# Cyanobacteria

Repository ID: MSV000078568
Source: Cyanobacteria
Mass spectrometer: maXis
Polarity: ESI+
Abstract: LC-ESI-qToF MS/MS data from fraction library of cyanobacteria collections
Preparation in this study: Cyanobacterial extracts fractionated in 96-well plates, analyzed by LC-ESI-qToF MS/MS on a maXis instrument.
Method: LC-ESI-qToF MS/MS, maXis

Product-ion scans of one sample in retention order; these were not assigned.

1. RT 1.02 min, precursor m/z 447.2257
#1 158.9512 <26>
#2 166.0945 <29>
#3 226.9521 <100>
#4 242.9234 <71>
#5 243.9433 <66>
#6 379.9193 <29>
#7 405.3322 <28>
#8 444.4561 <25>
#9 445.2444 <28>
#10 447.2219 <38>

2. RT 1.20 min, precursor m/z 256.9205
#1 118.9254 <9>
#2 132.9652 <7>
#3 134.9573 <25>
#4 162.9703 <11>
#5 176.9549 <12>
#6 178.9455 <100>
#7 180.9363 <8>
#8 196.9563 <16>
#9 197.9693 <7>
#10 198.9589 <10>

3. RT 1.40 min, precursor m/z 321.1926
#1 101.0058 <9>
#2 162.9726 <100>
#3 163.9782 <10>
#4 164.9647 <10>
#5 180.9835 <42>
#6 188.9277 <9>
#7 240.9880 <49>
#8 261.1112 <10>
#9 276.9257 <9>
#10 319.2260 <9>

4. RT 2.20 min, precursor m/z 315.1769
#1 118.9239 <72>
#2 119.1475 <74>
#3 150.9559 <78>
#4 162.9711 <100>
#5 199.0148 <68>
#6 216.1471 <76>
#7 236.0396 <90>
#8 237.9634 <74>
#9 294.9115 <71>
#10 313.2072 <93>

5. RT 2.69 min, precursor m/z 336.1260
#1 163.0694 <64>
#2 170.9950 <75>
#3 214.1364 <63>
#4 229.0849 <80>
#5 237.1295 <74>
#6 257.9734 <100>
#7 288.2387 <61>
#8 289.0636 <68>
#9 291.1410 <61>
#10 334.1539 <67>

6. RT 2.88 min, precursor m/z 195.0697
#1 106.0735 <20>
#2 107.0512 <23>
#3 121.0644 <33>
#4 136.9758 <26>
#5 137.0620 <20>
#6 137.0969 <21>
#7 146.0530 <25>
#8 167.0004 <23>
#9 179.1108 <100>
#10 185.0584 <22>

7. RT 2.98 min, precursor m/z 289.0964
#1 134.9828 <82>
#2 140.1125 <64>
#3 160.1325 <94>
#4 207.1360 <68>
#5 209.1159 <100>
#6 211.0636 <66>
#7 220.1177 <68>
#8 223.1320 <64>
#9 233.0764 <69>
#10 273.2626 <79>

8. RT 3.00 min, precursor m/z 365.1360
#1 193.1207 <100>
#2 194.1267 <12>
#3 195.1015 <9>
#4 197.0268 <9>
#5 260.1702 <8>
#6 309.6733 <8>
#7 329.2935 <8>
#8 345.1700 <12>
#9 363.1699 <15>
#10 363.2093 <15>

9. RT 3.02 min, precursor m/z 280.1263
#1 134.9758 <35>
#2 144.0458 <51>
#3 193.0806 <35>
#4 210.0928 <100>
#5 211.0959 <32>
#6 212.1015 <41>
#7 224.1065 <35>
#8 237.1099 <53>
#9 263.1307 <32>
#10 280.1278 <47>

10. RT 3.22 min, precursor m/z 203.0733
#1 111.0452 <61>
#2 117.0609 <52>
#3 129.0659 <50>
#4 135.1163 <63>
#5 142.0646 <62>
#6 146.0699 <53>
#7 163.1101 <100>
#8 178.1247 <54>
#9 180.9911 <65>
#10 182.1226 <55>

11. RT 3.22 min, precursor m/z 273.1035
#1 130.0807 <87>
#2 133.0990 <72>
#3 203.1068 <67>
#4 209.1198 <100>
#5 216.0918 <95>
#6 233.1111 <66>
#7 245.1405 <66>
#8 255.1683 <84>
#9 263.1317 <94>
#10 271.1919 <87>

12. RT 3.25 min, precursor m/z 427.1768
#1 122.0717 <9>
#2 201.0443 <11>
#3 203.1071 <24>
#4 245.1128 <10>
#5 245.1449 <9>
#6 247.1299 <100>
#7 248.1380 <11>
#8 249.1136 <11>
#9 261.0507 <10>
#10 425.2181 <9>

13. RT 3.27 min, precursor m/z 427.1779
#1 176.9742 <10>
#2 189.0761 <9>
#3 203.1012 <26>
#4 219.0978 <8>
#5 242.1086 <11>
#6 247.1305 <100>
#7 249.1454 <14>
#8 290.0730 <9>
#9 315.1219 <8>
#10 425.2120 <9>

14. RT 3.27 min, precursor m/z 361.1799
#1 127.1068 <11>
#2 135.1147 <11>
#3 161.0962 <10>
#4 181.1230 <100>
#5 182.1242 <11>
#6 184.0696 <9>
#7 219.1302 <9>
#8 281.0380 <11>
#9 359.1442 <15>
#10 359.1792 <12>

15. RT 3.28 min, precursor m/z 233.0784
#1 105.0723 <44>
#2 121.0662 <52>
#3 135.0801 <54>
#4 147.1161 <36>
#5 163.0786 <55>
#6 173.1387 <43>
#7 187.1473 <58>
#8 191.1370 <32>
#9 215.1438 <100>
#10 231.1346 <39>

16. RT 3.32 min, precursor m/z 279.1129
#1 135.0901 <10>
#2 171.1419 <8>
#3 186.1145 <8>
#4 203.1043 <100>
#5 214.1028 <9>
#6 221.1150 <11>
#7 240.0758 <17>
#8 252.0676 <9>
#9 258.1699 <9>
#10 277.1389 <15>

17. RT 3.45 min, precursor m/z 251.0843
#1 109.1025 <33>
#2 110.9749 <34>
#3 123.1160 <58>
#4 176.1453 <33>
#5 180.0462 <37>
#6 186.0715 <34>
#7 231.1343 <40>
#8 233.1508 <37>
#9 249.1485 <100>
#10 249.1822 <31>

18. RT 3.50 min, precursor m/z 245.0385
#1 125.0326 <26>
#2 140.1429 <26>
#3 173.1216 <30>
#4 182.0789 <32>
#5 203.1059 <100>
#6 204.1045 <32>
#7 213.0946 <40>
#8 225.9986 <28>
#9 229.1580 <35>
#10 243.0992 <26>

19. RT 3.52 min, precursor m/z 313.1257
#1 111.0443 <89>
#2 115.0407 <80>
#3 210.1190 <80>
#4 226.0884 <73>
#5 233.1107 <97>
#6 245.0712 <87>
#7 249.1517 <91>
#8 277.1778 <71>
#9 295.2092 <96>
#10 311.1633 <100>

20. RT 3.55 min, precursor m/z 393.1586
#1 109.0642 <38>
#2 139.0253 <31>
#3 149.0227 <100>
#4 209.1451 <40>
#5 252.1571 <30>
#6 314.2247 <32>
#7 317.1649 <39>
#8 329.2107 <33>
#9 377.2271 <30>
#10 391.2096 <73>

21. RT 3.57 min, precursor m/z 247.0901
#1 97.0309 <33>
#2 172.9877 <34>
#3 174.9930 <33>
#4 178.0067 <34>
#5 193.1230 <59>
#6 197.1572 <34>
#7 227.1453 <37>
#8 231.1334 <40>
#9 245.0817 <100>
#10 245.1636 <40>

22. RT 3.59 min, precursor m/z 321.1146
#1 162.9725 <80>
#2 183.0840 <55>
#3 203.1052 <53>
#4 240.9888 <85>
#5 241.1410 <53>
#6 245.0724 <64>
#7 275.1729 <54>
#8 319.1307 <56>
#9 319.1935 <100>
#10 319.2246 <55>

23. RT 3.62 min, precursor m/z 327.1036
#1 179.1475 <44>
#2 200.1525 <40>
#3 251.1597 <53>
#4 257.1587 <44>
#5 263.1468 <39>
#6 283.1388 <46>
#7 284.0369 <39>
#8 285.2786 <100>
#9 298.1147 <43>
#10 307.1896 <51>

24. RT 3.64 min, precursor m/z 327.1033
#1 121.1050 <99>
#2 132.8470 <77>
#3 187.1560 <67>
#4 247.1263 <100>
#5 248.1349 <71>
#6 249.1353 <66>
#7 249.1836 <82>
#8 285.2757 <73>
#9 325.0939 <67>
#10 325.2043 <69>

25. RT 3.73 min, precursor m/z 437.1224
#1 179.0890 <60>
#2 207.1204 <57>
#3 220.0808 <100>
#4 239.1608 <55>
#5 260.0629 <63>
#6 273.1099 <81>
#7 332.1837 <65>
#8 418.0731 <74>
#9 435.2287 <66>
#10 435.2699 <59>

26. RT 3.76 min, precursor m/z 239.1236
#1 166.9995 <84>
#2 175.0663 <97>
#3 179.1098 <90>
#4 196.0964 <92>
#5 206.1020 <98>
#6 207.2033 <97>
#7 210.0949 <100>
#8 221.0784 <90>
#9 235.0367 <89>
#10 237.1096 <93>

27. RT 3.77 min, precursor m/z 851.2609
#1 212.0173 <6>
#2 279.1644 <6>
#3 297.1461 <5>
#4 435.9967 <5>
#5 437.1938 <100>
#6 438.1932 <24>
#7 439.1957 <12>
#8 497.2248 <5>
#9 526.9597 <6>
#10 815.1317 <5>

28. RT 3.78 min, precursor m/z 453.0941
#1 130.0701 <65>
#2 151.0792 <62>
#3 182.0968 <53>
#4 291.1190 <100>
#5 339.1468 <58>
#6 372.0658 <58>
#7 379.2238 <54>
#8 393.2115 <53>
#9 450.2632 <54>
#10 451.2110 <91>

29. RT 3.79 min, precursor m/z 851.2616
#1 310.7583 <6>
#2 311.1162 <6>
#3 381.1949 <6>
#4 415.0309 <6>
#5 433.2129 <6>
#6 437.1916 <100>
#7 438.1970 <56>
#8 439.1975 <10>
#9 440.2179 <7>
#10 448.7360 <6>

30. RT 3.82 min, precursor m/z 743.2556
#1 201.0454 <9>
#2 327.1559 <13>
#3 329.1673 <16>
#4 330.1629 <10>
#5 333.2007 <10>
#6 357.1115 <9>
#7 437.1933 <100>
#8 438.1955 <42>
#9 441.1848 <12>
#10 453.1698 <17>

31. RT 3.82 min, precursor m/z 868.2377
#1 171.0012 <8>
#2 173.1259 <7>
#3 272.9355 <7>
#4 437.1940 <14>
#5 438.1877 <11>
#6 453.1674 <100>
#7 454.1685 <44>
#8 455.1670 <12>
#9 456.1601 <7>
#10 510.8814 <7>

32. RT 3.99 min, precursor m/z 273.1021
#1 109.0632 <48>
#2 135.0790 <43>
#3 157.0987 <48>
#4 171.1151 <38>
#5 185.1357 <41>
#6 191.1470 <51>
#7 199.1154 <40>
#8 213.1706 <36>
#9 248.9778 <33>
#10 271.1313 <100>

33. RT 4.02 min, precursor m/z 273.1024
#1 135.0816 <26>
#2 187.1518 <30>
#3 195.1390 <31>
#4 199.1090 <32>
#5 215.1480 <37>
#6 230.1618 <33>
#7 231.1351 <27>
#8 271.0775 <28>
#9 271.1292 <100>
#10 271.1696 <40>

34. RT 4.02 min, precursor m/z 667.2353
#1 168.0477 <10>
#2 271.1666 <11>
#3 279.1544 <10>
#4 287.1300 <11>
#5 305.1747 <10>
#6 320.9325 <9>
#7 339.2019 <10>
#8 340.8458 <11>
#9 345.1677 <100>
#10 564.8505 <9>

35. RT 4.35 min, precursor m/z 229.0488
#1 105.0323 <10>
#2 145.1009 <21>
#3 145.9533 <10>
#4 147.1213 <10>
#5 151.0385 <100>
#6 165.1405 <11>
#7 180.0806 <13>
#8 182.1024 <10>
#9 187.0877 <11>
#10 208.0809 <11>

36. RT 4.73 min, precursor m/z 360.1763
#1 99.0444 <78>
#2 134.0945 <72>
#3 176.1001 <71>
#4 180.0380 <68>
#5 185.0953 <71>
#6 242.1183 <68>
#7 252.1436 <83>
#8 257.0332 <68>
#9 263.1627 <100>
#10 339.2207 <69>

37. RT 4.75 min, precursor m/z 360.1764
#1 93.0702 <64>
#2 119.0903 <76>
#3 140.0523 <59>
#4 143.0847 <100>
#5 156.0479 <63>
#6 226.9508 <71>
#7 251.0669 <66>
#8 328.2082 <91>
#9 329.2146 <77>
#10 357.2076 <70>

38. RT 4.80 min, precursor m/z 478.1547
#1 97.0327 <100>
#2 199.0783 <83>
#3 232.0961 <95>
#4 236.0936 <90>
#5 250.1506 <93>
#6 317.1292 <95>
#7 331.0064 <79>
#8 352.1394 <88>
#9 433.2591 <84>
#10 461.5400 <81>

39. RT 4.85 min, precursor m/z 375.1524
#1 135.0772 <46>
#2 195.1420 <45>
#3 235.1345 <73>
#4 251.1252 <92>
#5 264.0898 <50>
#6 290.2103 <46>
#7 298.1850 <51>
#8 314.1848 <46>
#9 335.9702 <48>
#10 373.1971 <100>

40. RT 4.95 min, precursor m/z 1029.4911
#1 209.0408 <2>
#2 238.0855 <3>
#3 526.3237 <100>
#4 526.4249 <3>
#5 527.3286 <41>
#6 527.4299 <3>
#7 528.3278 <11>
#8 578.2913 <2>
#9 886.7660 <2>
#10 943.0059 <2>

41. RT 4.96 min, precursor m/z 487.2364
#1 164.1070 <91>
#2 181.1211 <9>
#3 289.1484 <9>
#4 343.9432 <10>
#5 346.2352 <22>
#6 373.9268 <11>
#7 374.2309 <100>
#8 375.2368 <17>
#9 426.2469 <10>
#10 447.6756 <9>

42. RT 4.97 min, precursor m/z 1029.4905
#1 526.3243 <100>
#2 527.3267 <41>
#3 528.3277 <10>

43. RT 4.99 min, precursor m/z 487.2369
#1 121.0693 <10>
#2 149.0845 <22>
#3 164.1082 <100>
#4 186.0308 <8>
#5 329.6508 <9>
#6 346.2368 <43>
#7 347.2471 <9>
#8 374.2336 <87>
#9 375.2366 <21>
#10 407.3456 <10>

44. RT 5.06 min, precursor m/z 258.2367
#1 109.1003 <73>
#2 132.0752 <58>
#3 133.0305 <56>
#4 144.0770 <63>
#5 211.1349 <100>
#6 215.1396 <92>
#7 228.1149 <61>
#8 233.1508 <62>
#9 233.1738 <73>
#10 256.2665 <56>

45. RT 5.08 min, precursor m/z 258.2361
#1 120.9869 <75>
#2 130.0705 <100>
#3 186.9901 <74>
#4 195.1257 <80>
#5 197.1489 <72>
#6 213.0477 <77>
#7 219.1378 <78>
#8 239.1522 <86>
#9 243.0453 <85>
#10 243.2005 <74>

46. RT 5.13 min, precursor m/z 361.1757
#1 165.1284 <27>
#2 189.0856 <27>
#3 195.1200 <36>
#4 251.1685 <29>
#5 275.1565 <27>
#6 285.1413 <47>
#7 287.1340 <32>
#8 322.1107 <27>
#9 359.1769 <39>
#10 359.2187 <100>

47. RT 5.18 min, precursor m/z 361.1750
#1 131.0855 <22>
#2 140.1442 <26>
#3 142.9996 <23>
#4 193.0881 <27>
#5 226.9537 <23>
#6 251.1278 <24>
#7 263.0891 <26>
#8 282.9250 <24>
#9 329.1887 <30>
#10 359.2198 <100>

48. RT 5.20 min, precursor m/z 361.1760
#1 127.0494 <37>
#2 151.0723 <56>
#3 159.0806 <37>
#4 190.0966 <37>
#5 206.1253 <40>
#6 300.9111 <37>
#7 315.1948 <57>
#8 321.1043 <47>
#9 327.1192 <41>
#10 359.2205 <100>

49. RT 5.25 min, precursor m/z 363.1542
#1 117.0748 <12>
#2 137.1007 <12>
#3 158.9702 <10>
#4 193.1210 <12>
#5 239.1521 <11>
#6 286.1537 <12>
#7 357.7784 <11>
#8 360.9735 <11>
#9 361.1530 <13>
#10 361.2324 <100>

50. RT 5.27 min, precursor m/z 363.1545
#1 143.1067 <30>
#2 175.1143 <20>
#3 182.0545 <21>
#4 200.1190 <21>
#5 226.9587 <22>
#6 275.1667 <21>
#7 287.1714 <24>
#8 317.0029 <24>
#9 325.2148 <21>
#10 361.2354 <100>

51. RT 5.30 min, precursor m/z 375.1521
#1 175.1114 <58>
#2 187.0780 <100>
#3 223.1297 <60>
#4 239.1736 <75>
#5 299.1153 <58>
#6 329.1759 <95>
#7 339.1989 <61>
#8 343.2386 <99>
#9 346.2609 <63>
#10 373.2231 <56>

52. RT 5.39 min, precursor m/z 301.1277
#1 127.0765 <18>
#2 202.9439 <21>
#3 207.1353 <18>
#4 246.0765 <20>
#5 258.2786 <32>
#6 258.9835 <18>
#7 276.9422 <19>
#8 279.7475 <18>
#9 299.1613 <100>
#10 301.1273 <23>

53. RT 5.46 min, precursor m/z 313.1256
#1 162.0914 <100>
#2 193.0187 <78>
#3 232.1418 <63>
#4 237.1070 <68>
#5 238.9859 <74>
#6 249.1950 <65>
#7 252.0933 <79>
#8 265.1758 <87>
#9 275.1631 <67>
#10 295.0681 <71>

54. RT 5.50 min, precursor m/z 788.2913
#1 226.9533 <100>
#2 307.1600 <49>
#3 369.0713 <50>
#4 399.2157 <48>
#5 458.2462 <51>
#6 578.2883 <70>
#7 579.3012 <55>
#8 744.3929 <51>
#9 745.3987 <53>
#10 746.4304 <51>

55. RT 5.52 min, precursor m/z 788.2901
#1 128.9540 <25>
#2 139.0508 <26>
#3 245.1125 <25>
#4 371.2036 <27>
#5 521.3162 <28>
#6 570.3209 <36>
#7 578.2961 <61>
#8 713.3915 <27>
#9 744.3904 <100>
#10 785.6462 <26>

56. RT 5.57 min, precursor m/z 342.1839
#1 93.9488 <34>
#2 197.1400 <37>
#3 236.1484 <38>
#4 239.1485 <35>
#5 297.1809 <61>
#6 299.1607 <100>
#7 300.1776 <39>
#8 317.1933 <49>
#9 327.2065 <55>
#10 340.2563 <59>

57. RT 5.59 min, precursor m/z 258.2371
#1 103.0831 <51>
#2 120.0080 <54>
#3 135.1155 <52>
#4 147.1189 <63>
#5 172.1064 <52>
#6 175.1506 <48>
#7 175.8809 <50>
#8 185.0897 <49>
#9 219.1314 <51>
#10 256.3048 <100>

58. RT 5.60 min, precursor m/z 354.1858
#1 107.0895 <75>
#2 113.0808 <94>
#3 133.1013 <91>
#4 175.1111 <76>
#5 189.1674 <87>
#6 200.1469 <74>
#7 216.1371 <82>
#8 275.1966 <76>
#9 288.9200 <76>
#10 311.2028 <100>

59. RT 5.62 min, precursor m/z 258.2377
#1 112.9199 <72>
#2 159.1354 <71>
#3 173.0369 <69>
#4 179.0857 <94>
#5 207.0629 <94>
#6 216.1132 <75>
#7 229.0982 <72>
#8 230.1445 <68>
#9 256.2632 <78>
#10 256.2956 <100>

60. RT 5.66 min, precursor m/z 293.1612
#1 105.0705 <74>
#2 109.0690 <43>
#3 149.0218 <89>
#4 160.1349 <100>
#5 185.1060 <47>
#6 206.1192 <44>
#7 206.9829 <47>
#8 251.1176 <43>
#9 277.2272 <42>
#10 291.1989 <87>

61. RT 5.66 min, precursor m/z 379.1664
#1 107.0542 <41>
#2 117.0681 <41>
#3 143.0659 <79>
#4 157.0888 <47>
#5 246.1007 <48>
#6 307.1839 <40>
#7 312.1563 <44>
#8 361.2373 <66>
#9 376.2198 <61>
#10 377.2360 <100>

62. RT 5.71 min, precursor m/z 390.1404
#1 149.0207 <45>
#2 165.1274 <36>
#3 223.1283 <38>
#4 229.1493 <34>
#5 291.1600 <45>
#6 373.1796 <33>
#7 375.2043 <33>
#8 387.2488 <100>
#9 388.2122 <38>
#10 388.2491 <63>

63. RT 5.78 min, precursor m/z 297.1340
#1 117.0466 <53>
#2 135.1179 <65>
#3 147.0827 <55>
#4 158.9749 <89>
#5 161.0945 <52>
#6 186.9897 <69>
#7 188.0961 <53>
#8 221.0828 <69>
#9 257.2467 <100>
#10 295.2392 <54>

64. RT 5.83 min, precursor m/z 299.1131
#1 159.0827 <25>
#2 159.1153 <24>
#3 165.1275 <26>
#4 194.8694 <25>
#5 249.0750 <23>
#6 257.2444 <36>
#7 258.2823 <57>
#8 284.1871 <25>
#9 287.1670 <22>
#10 297.1822 <100>

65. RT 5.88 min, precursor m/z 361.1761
#1 213.0209 <70>
#2 263.1493 <58>
#3 275.1029 <58>
#4 286.3091 <97>
#5 301.2245 <70>
#6 303.2278 <100>
#7 313.2151 <58>
#8 316.2546 <63>
#9 324.1379 <58>
#10 359.2134 <97>

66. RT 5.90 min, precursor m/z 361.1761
#1 117.0725 <42>
#2 141.0665 <40>
#3 147.1166 <37>
#4 174.1357 <40>
#5 193.0158 <39>
#6 235.1499 <40>
#7 315.2228 <38>
#8 343.2299 <38>
#9 357.1686 <40>
#10 359.2151 <100>

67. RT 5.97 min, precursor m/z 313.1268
#1 109.0637 <96>
#2 122.1055 <75>
#3 143.0278 <76>
#4 147.0417 <70>
#5 149.0997 <68>
#6 160.1262 <67>
#7 175.1139 <80>
#8 255.1321 <100>
#9 267.9651 <73>
#10 311.2185 <85>

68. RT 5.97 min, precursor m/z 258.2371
#1 119.0856 <20>
#2 123.0814 <23>
#3 142.0846 <21>
#4 176.0631 <26>
#5 187.1476 <24>
#6 211.1694 <23>
#7 218.0577 <23>
#8 228.1418 <25>
#9 256.2626 <21>
#10 256.2997 <100>

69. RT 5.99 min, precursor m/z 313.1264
#1 109.0636 <100>
#2 110.0701 <44>
#3 154.0855 <54>
#4 165.1308 <57>
#5 177.1658 <43>
#6 205.1176 <66>
#7 215.0415 <43>
#8 227.1149 <44>
#9 260.0919 <47>
#10 295.2216 <50>

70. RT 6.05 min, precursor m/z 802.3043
#1 150.0003 <90>
#2 188.1480 <88>
#3 200.0819 <91>
#4 313.1662 <84>
#5 397.1559 <76>
#6 420.1469 <84>
#7 497.3179 <98>
#8 621.3605 <98>
#9 758.4066 <100>
#10 774.4467 <91>

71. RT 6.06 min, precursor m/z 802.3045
#1 401.1947 <56>
#2 444.8369 <58>
#3 445.2528 <58>
#4 465.2231 <69>
#5 570.8296 <69>
#6 727.3865 <76>
#7 741.4350 <59>
#8 758.3958 <68>
#9 759.4344 <100>
#10 775.4316 <59>

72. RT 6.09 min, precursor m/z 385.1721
#1 133.1037 <40>
#2 159.0824 <42>
#3 163.1084 <58>
#4 196.0350 <46>
#5 223.1347 <48>
#6 245.1555 <100>
#7 248.2183 <45>
#8 281.1960 <40>
#9 309.2043 <76>
#10 383.2288 <52>

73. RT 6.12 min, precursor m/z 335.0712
#1 157.1036 <48>
#2 171.1210 <44>
#3 181.8015 <64>
#4 205.1175 <50>
#5 232.1504 <78>
#6 249.1190 <52>
#7 257.3072 <52>
#8 291.1938 <49>
#9 296.9984 <68>
#10 333.2025 <100>

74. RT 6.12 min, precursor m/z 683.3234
#1 168.9724 <67>
#2 175.0083 <72>
#3 180.0644 <75>
#4 216.0931 <65>
#5 265.9684 <65>
#6 291.1948 <100>
#7 309.1993 <93>
#8 385.2306 <79>
#9 399.2092 <78>
#10 597.3188 <99>

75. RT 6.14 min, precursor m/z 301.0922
#1 125.0963 <37>
#2 135.1224 <51>
#3 153.0924 <36>
#4 207.1722 <100>
#5 208.7614 <34>
#6 211.1546 <35>
#7 245.0759 <55>
#8 246.0755 <34>
#9 257.1522 <38>
#10 299.2001 <59>

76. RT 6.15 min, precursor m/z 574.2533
#1 123.1145 <11>
#2 183.0297 <11>
#3 288.9163 <12>
#4 291.1919 <100>
#5 291.2447 <11>
#6 292.1912 <23>
#7 293.1972 <13>
#8 301.1403 <17>
#9 309.2032 <23>
#10 362.1949 <17>

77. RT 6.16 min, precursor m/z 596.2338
#1 235.1299 <30>
#2 236.1358 <4>
#3 243.1192 <5>
#4 263.1599 <13>
#5 291.1986 <7>
#6 309.2041 <100>
#7 310.2064 <21>
#8 311.2056 <7>
#9 335.1207 <6>
#10 363.1851 <5>

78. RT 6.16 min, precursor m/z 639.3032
#1 132.0841 <67>
#2 187.1148 <68>
#3 193.1649 <77>
#4 291.1966 <80>
#5 309.2100 <77>
#6 333.2090 <67>
#7 335.1291 <78>
#8 361.2234 <89>
#9 374.2086 <100>
#10 427.1586 <71>

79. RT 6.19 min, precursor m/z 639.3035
#1 136.0817 <40>
#2 249.1629 <42>
#3 259.0593 <44>
#4 291.1891 <100>
#5 353.2271 <58>
#6 357.1438 <45>
#7 357.2243 <43>
#8 359.2257 <56>
#9 361.1967 <57>
#10 374.2058 <62>

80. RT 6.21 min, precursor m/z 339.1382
#1 150.1365 <23>
#2 155.0575 <27>
#3 167.1048 <24>
#4 255.1697 <25>
#5 269.1777 <29>
#6 277.2258 <24>
#7 297.1046 <23>
#8 301.1394 <100>
#9 336.2234 <28>
#10 337.2318 <47>

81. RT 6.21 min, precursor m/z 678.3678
#1 147.0798 <51>
#2 177.1152 <79>
#3 243.1406 <51>
#4 247.2100 <100>
#5 359.2316 <88>
#6 380.0921 <50>
#7 391.1877 <52>
#8 401.2274 <95>
#9 449.2460 <50>
#10 661.4531 <77>

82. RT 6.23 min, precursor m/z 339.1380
#1 121.1004 <16>
#2 210.0948 <10>
#3 235.1465 <10>
#4 237.0973 <10>
#5 249.1470 <10>
#6 267.1121 <10>
#7 291.2346 <10>
#8 299.1836 <10>
#9 301.1406 <100>
#10 337.2405 <44>

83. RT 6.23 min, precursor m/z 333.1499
#1 160.9959 <9>
#2 178.1231 <10>
#3 207.1002 <23>
#4 232.1428 <100>
#5 233.1451 <25>
#6 264.1324 <13>
#7 273.1442 <45>
#8 274.1488 <13>
#9 287.1597 <9>
#10 331.1933 <10>

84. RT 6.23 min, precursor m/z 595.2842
#1 229.1194 <23>
#2 301.1490 <22>
#3 302.1509 <40>
#4 309.1984 <50>
#5 315.1933 <100>
#6 318.1191 <25>
#7 344.2525 <21>
#8 482.8253 <23>
#9 509.2646 <37>
#10 525.2343 <22>

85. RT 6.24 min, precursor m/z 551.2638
#1 134.0882 <74>
#2 134.9999 <83>
#3 160.1210 <89>
#4 181.1234 <83>
#5 183.1025 <75>
#6 216.0843 <71>
#7 273.1461 <75>
#8 301.1368 <97>
#9 351.1801 <75>
#10 549.3469 <100>

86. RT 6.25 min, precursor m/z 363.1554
#1 133.0992 <47>
#2 158.9613 <60>
#3 193.1615 <85>
#4 251.2280 <51>
#5 272.2294 <47>
#6 281.1062 <54>
#7 299.2009 <55>
#8 302.1422 <60>
#9 360.2212 <50>
#10 361.2320 <100>

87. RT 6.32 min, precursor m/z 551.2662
#1 127.0322 <32>
#2 155.0676 <34>
#3 199.1014 <31>
#4 202.1728 <23>
#5 253.0921 <29>
#6 303.1413 <35>
#7 343.2231 <24>
#8 465.2421 <100>
#9 467.1739 <24>
#10 479.1985 <28>

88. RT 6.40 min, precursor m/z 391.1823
#1 149.0231 <67>
#2 167.0353 <41>
#3 239.1274 <51>
#4 289.1709 <46>
#5 305.1734 <44>
#6 329.2423 <100>
#7 349.1838 <39>
#8 371.2370 <39>
#9 388.2516 <45>
#10 389.2665 <79>

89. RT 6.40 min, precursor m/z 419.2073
#1 167.0687 <100>
#2 189.0905 <69>
#3 207.0914 <94>
#4 305.1813 <93>
#5 321.2388 <70>
#6 362.1529 <75>
#7 372.1884 <65>
#8 416.7473 <65>
#9 417.2065 <94>
#10 417.2416 <95>

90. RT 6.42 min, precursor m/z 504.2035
#1 149.0606 <40>
#2 205.1571 <53>
#3 368.1682 <46>
#4 381.2099 <42>
#5 388.2667 <43>
#6 443.2807 <43>
#7 461.2182 <53>
#8 485.3487 <100>
#9 501.2921 <42>
#10 502.3672 <50>

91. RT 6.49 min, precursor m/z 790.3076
#1 268.0980 <66>
#2 270.3149 <75>
#3 287.1296 <70>
#4 315.0664 <68>
#5 335.2185 <75>
#6 405.2540 <84>
#7 425.0835 <66>
#8 582.1043 <74>
#9 715.4070 <100>
#10 748.4024 <68>

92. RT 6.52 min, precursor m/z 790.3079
#1 129.9873 <85>
#2 137.0933 <80>
#3 184.0730 <83>
#4 264.1088 <100>
#5 373.2180 <83>
#6 460.1209 <75>
#7 529.2043 <77>
#8 546.2120 <83>
#9 786.5223 <92>
#10 788.2899 <95>

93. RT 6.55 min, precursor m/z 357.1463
#1 135.0875 <8>
#2 157.0710 <9>
#3 196.0960 <10>
#4 232.1288 <10>
#5 271.1464 <9>
#6 272.1336 <10>
#7 279.1938 <100>
#8 280.1940 <34>
#9 281.2056 <10>
#10 355.1937 <9>

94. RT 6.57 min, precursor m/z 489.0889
#1 173.1362 <46>
#2 176.9431 <58>
#3 183.1023 <53>
#4 191.1015 <44>
#5 197.0643 <48>
#6 207.0827 <49>
#7 217.1091 <44>
#8 279.1923 <100>
#9 413.2205 <48>
#10 487.2892 <49>

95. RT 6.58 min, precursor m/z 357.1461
#1 142.0439 <5>
#2 145.1054 <5>
#3 189.0521 <6>
#4 232.1380 <6>
#5 247.0596 <6>
#6 279.1935 <100>
#7 280.1956 <15>
#8 288.9274 <9>
#9 355.1904 <18>
#10 355.2480 <7>

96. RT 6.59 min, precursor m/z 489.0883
#1 111.0457 <76>
#2 137.0746 <78>
#3 275.1522 <75>
#4 279.1940 <97>
#5 282.0406 <81>
#6 321.1531 <74>
#7 401.1705 <78>
#8 411.2035 <82>
#9 443.2264 <74>
#10 487.2028 <100>

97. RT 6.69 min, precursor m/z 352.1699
#1 105.0705 <100>
#2 120.0865 <53>
#3 130.0816 <43>
#4 173.1274 <40>
#5 187.1542 <50>
#6 197.1178 <41>
#7 229.1467 <46>
#8 234.1560 <43>
#9 293.1669 <43>
#10 305.2096 <96>

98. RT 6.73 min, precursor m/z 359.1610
#1 206.1259 <8>
#2 231.1359 <64>
#3 232.1417 <14>
#4 235.1329 <12>
#5 271.1638 <12>
#6 272.1744 <100>
#7 273.1777 <20>
#8 289.1789 <14>
#9 313.1764 <12>
#10 357.1984 <9>

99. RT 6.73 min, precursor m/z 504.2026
#1 148.0785 <29>
#2 190.1263 <42>
#3 247.1179 <39>
#4 292.2223 <33>
#5 337.1396 <29>
#6 398.2626 <30>
#7 440.3146 <62>
#8 441.3138 <28>
#9 468.3087 <100>
#10 469.3099 <36>

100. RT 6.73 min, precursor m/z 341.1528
#1 134.0581 <69>
#2 162.0074 <76>
#3 175.1109 <76>
#4 200.1491 <68>
#5 260.0467 <64>
#6 283.1548 <83>
#7 297.1836 <65>
#8 300.1307 <68>
#9 321.2461 <64>
#10 339.1904 <100>
